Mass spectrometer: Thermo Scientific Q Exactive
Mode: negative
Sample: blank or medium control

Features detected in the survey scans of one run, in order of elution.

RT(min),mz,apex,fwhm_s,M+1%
15.58,155.046,3.6e4,20,-
15.58,119.996,3.6e4,16,-
15.58,130.059,3.6e4,17,-
15.58,138.031,3.4e4,14,-
15.58,80.963,3.2e4,17,-
15.58,154.051,3.1e4,22,-
15.58,133.997,3.0e4,12,-
15.58,183.066,2.1e4,15,-
15.59,138.980,1.3e5,4,-
15.59,114.936,1.3e5,28,-
15.59,116.935,6.8e4,22,-
15.59,186.113,5.5e4,8,-
15.59,534.804,5.1e4,14,-
15.59,181.062,2.3e4,18,-
15.59,213.113,2.1e4,16,-
15.59,200.129,2.0e4,12,-
15.59,294.927,2.0e4,5,-
15.60,352.890,1.5e5,15,-
15.60,510.858,1.3e5,8,-
15.60,488.877,9.4e4,5,-
15.60,432.856,7.9e4,11,-
15.60,454.838,7.2e4,39,-
15.60,414.846,4.6e4,11,-
15.60,196.950,4.4e4,8,-
15.60,632.781,3.7e4,6,-
15.60,610.799,3.4e4,6,-
15.60,299.201,3.0e4,59,-
15.60,135.895,2.8e4,14,-
15.60,163.080,2.5e4,11,-
15.60,231.124,2.2e4,5,-
15.60,644.907,2.0e4,5,-
15.61,131.035,1.6e5,8,-
15.61,136.892,1.0e5,6,-
15.61,94.990,1.0e5,4,-
15.61,121.073,7.0e4,4,-
15.61,167.071,5.7e4,11,-
15.61,107.036,5.1e4,4,-
15.61,103.015,3.2e4,36,-
15.61,210.150,2.7e4,7,-
15.61,227.129,2.5e4,10,-
